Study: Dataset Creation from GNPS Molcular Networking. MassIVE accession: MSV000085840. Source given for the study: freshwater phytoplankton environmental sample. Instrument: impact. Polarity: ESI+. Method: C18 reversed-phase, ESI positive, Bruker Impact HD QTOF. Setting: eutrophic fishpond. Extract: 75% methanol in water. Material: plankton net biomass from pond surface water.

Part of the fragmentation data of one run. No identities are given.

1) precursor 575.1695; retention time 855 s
{110.071, 7%} {184.074, 3%} {557.156, 5%} {575.168, 100%}

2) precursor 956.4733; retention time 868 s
{91.054, 5%} {136.075, 100%} {137.079, 9%} {233.128, 10%} {249.158, 5%} {261.124, 6%}
{290.115, 7%} {338.207, 11%} {400.198, 7%} {784.391, 6%}

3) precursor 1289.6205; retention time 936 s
{86.097, 5%} {91.054, 4%} {119.049, 3%} {136.075, 100%} {137.079, 8%} {158.092, 3%}
{171.078, 3%} {175.119, 9%} {187.142, 3%} {193.097, 4%} {221.091, 3%} {233.093, 3%}
{233.128, 12%} {251.103, 4%} {261.122, 9%} {310.211, 6%} {316.128, 4%} {318.147, 4%}
{334.136, 3%} {338.208, 22%} {339.211, 5%} {362.171, 3%} {395.203, 3%} {419.191, 4%}
{473.277, 5%} {501.269, 9%} {502.274, 3%} {638.294, 3%} {655.322, 6%}

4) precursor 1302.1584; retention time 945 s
{86.096, 7%} {91.054, 5%} {119.048, 4%} {136.075, 100%} {137.078, 9%} {193.096, 6%}
{233.128, 26%} {234.131, 4%} {237.124, 6%} {247.107, 14%} {249.160, 3%} {261.123, 11%}
{262.127, 4%} {265.118, 11%} {304.129, 12%} {310.212, 8%} {318.146, 6%} {322.137, 6%}
{338.209, 15%} {339.211, 3%} {360.193, 4%} {362.171, 5%} {419.192, 6%} {501.273, 4%}
{584.308, 5%} {641.332, 3%} {880.508, 6%} {881.510, 4%}

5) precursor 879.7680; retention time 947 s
{91.054, 5%} {119.050, 6%} {136.076, 100%} {137.078, 12%} {197.126, 5%} {233.129, 25%}
{234.133, 5%} {247.106, 5%} {261.124, 10%} {265.118, 5%} {304.128, 5%} {338.206, 7%}
{419.191, 6%}

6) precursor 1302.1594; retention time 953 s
{86.097, 6%} {91.054, 4%} {136.076, 100%} {137.080, 9%} {159.076, 4%} {230.080, 4%}
{233.129, 21%} {237.124, 7%} {247.107, 9%} {261.124, 12%} {265.118, 11%} {304.130, 9%}
{310.215, 7%} {318.144, 6%} {322.139, 5%} {338.209, 14%} {360.189, 5%} {362.171, 4%}
{419.192, 5%} {490.268, 4%} {584.306, 4%} {641.327, 4%} {880.507, 6%}

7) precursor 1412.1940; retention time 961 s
{86.097, 5%} {91.053, 4%} {119.050, 4%} {136.075, 100%} {137.079, 8%} {193.097, 4%}
{223.106, 3%} {233.091, 4%} {233.130, 14%} {251.102, 6%} {261.123, 10%} {302.113, 5%}
{310.212, 8%} {318.145, 5%} {320.125, 4%} {338.208, 21%} {339.211, 5%} {362.173, 4%}
{419.193, 7%} {473.274, 6%} {490.268, 3%} {501.271, 15%} {502.272, 5%} {914.490, 5%}

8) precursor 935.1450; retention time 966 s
{86.097, 4%} {91.054, 7%} {119.048, 6%} {136.075, 100%} {137.079, 10%} {187.143, 3%}
{193.097, 6%} {197.128, 4%} {221.092, 5%} {233.094, 3%} {233.128, 22%} {234.131, 3%}
{251.103, 3%} {258.145, 2%} {261.124, 12%} {272.162, 2%} {310.214, 4%} {316.130, 2%}
{318.145, 6%} {322.142, 2%} {334.137, 3%} {338.206, 11%} {339.210, 2%} {344.158, 3%}
{360.166, 3%} {362.170, 3%} {419.192, 4%} {453.215, 2%} {490.267, 2%} {501.274, 4%}
{620.282, 2%} {620.386, 3%} {880.506, 6%} {881.521, 3%}

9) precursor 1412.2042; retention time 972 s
{86.096, 6%} {91.054, 5%} {119.049, 4%} {136.076, 100%} {137.078, 9%} {193.097, 3%}
{221.091, 3%} {223.107, 4%} {233.092, 4%} {233.128, 12%} {249.160, 3%} {251.102, 6%}
{261.124, 6%} {302.113, 3%} {310.212, 7%} {316.130, 2%} {318.145, 4%} {334.138, 3%}
{338.207, 26%} {339.212, 6%} {346.178, 2%} {360.166, 3%} {362.170, 4%} {419.188, 2%}
{453.213, 2%} {473.275, 6%} {490.268, 2%} {501.272, 15%} {502.272, 5%} {570.287, 3%}
{588.307, 3%} {620.285, 3%} {914.480, 2%}

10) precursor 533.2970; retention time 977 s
{86.097, 10%} {136.075, 46%} {137.059, 11%} {137.078, 3%} {147.043, 4%} {179.070, 42%}
{180.073, 4%} {184.072, 3%} {196.096, 100%} {197.099, 12%} {197.128, 13%} {225.123, 5%}
{309.181, 10%} {310.183, 3%} {310.213, 3%}

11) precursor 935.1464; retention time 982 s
{86.097, 3%} {91.054, 6%} {119.049, 5%} {136.076, 100%} {137.078, 8%} {187.144, 3%}
{193.097, 5%} {197.129, 2%} {221.091, 4%} {233.129, 19%} {234.131, 3%} {251.102, 2%}
{261.124, 8%} {310.213, 3%} {318.145, 4%} {338.207, 10%} {344.158, 2%} {360.168, 3%}
{362.171, 2%} {419.191, 3%} {473.277, 3%} {501.273, 4%} {620.287, 2%} {880.502, 5%}
{881.508, 2%}

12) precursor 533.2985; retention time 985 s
{86.096, 9%} {119.048, 3%} {136.075, 39%} {137.059, 8%} {137.078, 4%} {147.043, 3%}
{179.070, 39%} {180.073, 4%} {196.096, 100%} {197.100, 11%} {197.128, 9%} {225.124, 5%}
{309.181, 9%} {310.211, 2%}
